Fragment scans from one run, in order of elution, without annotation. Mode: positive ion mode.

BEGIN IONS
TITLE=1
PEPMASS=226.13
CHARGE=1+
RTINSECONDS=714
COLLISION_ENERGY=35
163.00 13
208.29 12
208.91 100
END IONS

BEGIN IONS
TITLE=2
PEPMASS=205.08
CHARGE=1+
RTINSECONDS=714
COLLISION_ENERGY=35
74.05 28
75.10 22
101.98 14
103.10 16
120.08 21
121.12 26
126.03 4
144.14 26
145.08 98
158.41 2
159.44 13
160.06 42
162.11 6
170.03 14
188.00 29
189.13 100
END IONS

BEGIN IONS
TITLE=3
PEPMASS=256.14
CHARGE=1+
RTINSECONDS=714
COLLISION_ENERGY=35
97.05 12
99.07 10
114.00 25
155.09 100
210.03 3
211.11 3
212.16 3
238.96 61
END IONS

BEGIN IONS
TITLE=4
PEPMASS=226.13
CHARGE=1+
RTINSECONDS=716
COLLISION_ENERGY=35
163.03 11
180.20 2
208.86 100
END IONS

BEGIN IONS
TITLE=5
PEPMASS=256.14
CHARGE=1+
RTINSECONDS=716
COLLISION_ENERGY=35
86.12 3
97.08 13
99.08 11
114.11 24
155.10 100
210.06 4
212.25 3
228.19 3
238.93 54
END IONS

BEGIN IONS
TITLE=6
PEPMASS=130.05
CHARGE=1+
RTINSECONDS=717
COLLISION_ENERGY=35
83.95 100
102.03 2
END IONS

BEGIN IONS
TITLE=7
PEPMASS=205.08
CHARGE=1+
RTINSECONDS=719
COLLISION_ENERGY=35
73.99 31
74.99 21
101.96 11
103.00 18
117.99 6
119.06 3
119.98 17
121.13 21
126.01 3
144.06 17
145.16 85
159.01 8
160.07 42
162.16 5
170.12 7
187.97 15
189.12 100
END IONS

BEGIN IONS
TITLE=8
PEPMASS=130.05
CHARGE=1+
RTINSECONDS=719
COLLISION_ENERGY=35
84.02 100
102.02 2
END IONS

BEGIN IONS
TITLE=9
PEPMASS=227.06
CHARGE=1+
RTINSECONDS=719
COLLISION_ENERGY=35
124.02 4
140.11 3
142.02 100
168.12 2
169.21 6
181.02 3
183.17 3
184.10 3
185.19 2
191.25 3
199.11 4
208.25 2
209.14 47
210.00 26
211.22 3
217.61 3
END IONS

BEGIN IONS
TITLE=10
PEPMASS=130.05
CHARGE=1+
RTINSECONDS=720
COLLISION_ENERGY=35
83.95 100
101.98 3
END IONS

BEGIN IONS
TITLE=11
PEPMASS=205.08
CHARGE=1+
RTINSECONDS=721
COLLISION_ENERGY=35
73.98 25
74.98 18
101.98 12
103.08 13
118.03 3
119.35 3
120.06 16
121.07 24
126.10 3
144.14 22
145.14 77
158.48 3
159.51 23
160.22 31
161.38 4
162.17 4
170.01 8
182.92 2
187.95 22
189.07 100
END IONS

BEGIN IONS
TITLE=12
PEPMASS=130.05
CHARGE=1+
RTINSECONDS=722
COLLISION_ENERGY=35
83.97 100
101.97 2
END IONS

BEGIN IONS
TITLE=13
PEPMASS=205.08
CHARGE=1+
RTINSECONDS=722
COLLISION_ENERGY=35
73.95 27
75.00 19
102.09 14
103.05 13
116.09 3
118.02 4
119.10 4
120.07 16
121.02 23
126.06 4
144.07 23
145.10 81
159.12 12
159.97 50
162.15 6
164.91 7
169.97 16
178.13 2
182.89 5
187.99 32
189.11 100
END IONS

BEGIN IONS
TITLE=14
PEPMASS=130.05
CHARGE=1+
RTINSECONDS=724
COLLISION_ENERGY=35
83.98 100
END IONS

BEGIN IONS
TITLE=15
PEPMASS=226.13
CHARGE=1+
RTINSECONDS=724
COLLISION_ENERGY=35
162.99 12
208.91 100
END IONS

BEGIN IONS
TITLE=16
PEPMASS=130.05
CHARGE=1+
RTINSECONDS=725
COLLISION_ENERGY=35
83.99 100
END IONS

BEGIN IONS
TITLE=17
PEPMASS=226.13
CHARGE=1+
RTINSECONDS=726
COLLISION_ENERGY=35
162.96 12
208.84 100
END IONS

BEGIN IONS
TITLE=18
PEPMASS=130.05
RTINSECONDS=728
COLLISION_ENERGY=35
84.02 100
102.06 3
112.03 3
END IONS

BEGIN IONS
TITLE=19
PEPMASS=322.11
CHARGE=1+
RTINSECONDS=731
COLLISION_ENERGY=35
158.04 6
175.06 3
176.01 11
193.09 100
233.06 4
304.19 7
END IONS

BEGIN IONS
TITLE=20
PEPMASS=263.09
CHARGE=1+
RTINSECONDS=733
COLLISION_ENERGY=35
83.95 14
100.02 17
101.10 4
102.18 28
118.12 10
120.07 66
126.09 5
128.10 15
137.99 7
146.10 7
155.14 28
156.08 26
170.00 4
173.15 5
174.14 4
183.07 41
184.15 12
199.05 25
200.15 11
201.25 9
202.12 69
203.16 8
205.21 5
217.05 25
218.10 7
219.20 53
220.15 9
221.20 4
222.30 5
227.22 5
235.07 4
244.30 12
245.17 100
246.09 39
247.26 5
249.35 4
END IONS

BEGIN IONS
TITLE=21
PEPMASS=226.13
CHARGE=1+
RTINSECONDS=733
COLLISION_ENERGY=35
162.99 13
208.82 100
END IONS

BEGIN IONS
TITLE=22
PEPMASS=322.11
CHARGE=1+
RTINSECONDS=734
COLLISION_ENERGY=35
158.08 6
175.28 3
176.04 10
193.10 100
233.20 4
304.19 7
END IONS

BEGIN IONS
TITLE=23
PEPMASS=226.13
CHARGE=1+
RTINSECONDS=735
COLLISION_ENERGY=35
163.07 13
208.89 100
END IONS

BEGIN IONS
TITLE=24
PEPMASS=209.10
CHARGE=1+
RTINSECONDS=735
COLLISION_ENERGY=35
145.05 10
162.93 100
191.12 4
END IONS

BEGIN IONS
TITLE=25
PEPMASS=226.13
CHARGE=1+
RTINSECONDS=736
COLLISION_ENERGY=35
163.05 12
208.85 100
END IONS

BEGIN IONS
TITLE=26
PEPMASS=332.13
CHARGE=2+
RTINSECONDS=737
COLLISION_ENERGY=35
108.05 3
152.16 8
170.08 8
228.12 88
314.21 100
END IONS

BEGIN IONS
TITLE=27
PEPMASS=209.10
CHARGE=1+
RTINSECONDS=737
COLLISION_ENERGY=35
145.01 11
162.93 100
191.03 4
END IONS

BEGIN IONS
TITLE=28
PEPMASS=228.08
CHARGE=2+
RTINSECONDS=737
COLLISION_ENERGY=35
166.12 3
169.09 3
182.10 3
184.13 13
196.10 4
205.20 100
END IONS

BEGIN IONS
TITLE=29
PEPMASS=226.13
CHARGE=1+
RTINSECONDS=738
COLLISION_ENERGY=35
163.01 12
208.87 100
END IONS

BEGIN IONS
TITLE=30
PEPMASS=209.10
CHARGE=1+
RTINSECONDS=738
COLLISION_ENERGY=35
145.04 11
162.94 100
181.05 2
191.11 4
END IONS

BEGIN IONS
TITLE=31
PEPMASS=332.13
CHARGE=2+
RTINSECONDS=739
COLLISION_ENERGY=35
152.07 5
170.10 5
228.16 100
314.17 64
END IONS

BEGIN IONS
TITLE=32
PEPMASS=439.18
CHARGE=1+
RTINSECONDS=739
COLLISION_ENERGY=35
231.13 100
334.45 4
393.17 2
421.16 6
END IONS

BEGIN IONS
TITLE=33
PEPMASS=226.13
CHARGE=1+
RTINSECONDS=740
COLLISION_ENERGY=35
162.99 13
208.87 100
END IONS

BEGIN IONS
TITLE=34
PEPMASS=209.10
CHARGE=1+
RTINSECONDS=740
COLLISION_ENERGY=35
144.99 11
162.92 100
181.16 2
188.60 2
191.07 8
193.07 3
200.02 2
END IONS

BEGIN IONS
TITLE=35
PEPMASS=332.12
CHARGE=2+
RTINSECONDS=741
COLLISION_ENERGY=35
152.10 3
170.17 4
228.18 100
314.22 39
END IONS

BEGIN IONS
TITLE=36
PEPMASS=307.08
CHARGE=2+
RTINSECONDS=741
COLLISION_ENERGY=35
130.05 69
231.25 3
242.74 25
247.14 5
260.86 4
269.63 27
275.60 39
289.14 3
298.71 71
355.19 100
356.31 2
381.07 6
409.28 12
466.20 2
484.16 54
538.26 12
END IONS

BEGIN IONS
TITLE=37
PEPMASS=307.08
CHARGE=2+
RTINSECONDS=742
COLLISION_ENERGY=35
130.04 98
131.08 5
162.11 2
179.17 4
198.01 5
205.95 5
231.23 4
242.84 37
243.92 7
247.10 6
260.94 7
262.12 5
269.76 32
270.79 2
275.74 54
276.78 5
288.32 2
289.18 2
290.14 4
298.78 82
299.71 8
355.20 100
356.25 15
357.25 10
381.15 6
409.18 9
466.11 3
484.18 52
485.24 14
486.27 5
538.31 14
539.32 3
END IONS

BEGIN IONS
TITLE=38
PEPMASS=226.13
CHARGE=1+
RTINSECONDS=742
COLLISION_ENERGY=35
163.04 15
180.18 2
208.36 13
208.98 100
END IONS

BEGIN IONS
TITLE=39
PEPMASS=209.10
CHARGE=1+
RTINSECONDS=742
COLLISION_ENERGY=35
145.06 11
151.13 3
162.95 100
167.22 2
181.02 4
188.44 3
190.52 3
191.16 14
192.30 2
193.03 9
197.11 2
200.07 2
208.96 2
END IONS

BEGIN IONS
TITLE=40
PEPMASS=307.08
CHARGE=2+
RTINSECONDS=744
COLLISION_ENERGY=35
129.98 96
131.04 4
143.11 6
176.98 5
179.15 10
198.05 10
205.96 9
231.26 4
233.08 4
242.79 38
243.97 15
247.09 12
260.89 12
262.09 13
269.75 32
270.69 5
275.75 59
276.78 5
278.67 5
288.39 5
289.19 10
290.14 6
291.28 3
297.04 4
298.75 95
299.74 11
355.13 100
356.20 11
357.15 11
381.20 6
409.23 13
466.32 3
484.24 52
485.16 15
486.18 4
538.23 15
END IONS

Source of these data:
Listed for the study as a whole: Medicago truncatula, blank sample
Acquired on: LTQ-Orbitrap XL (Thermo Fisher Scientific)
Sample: tissue: shoot; treatment: Unlabeled; cultivar: Jemalong A17
Study: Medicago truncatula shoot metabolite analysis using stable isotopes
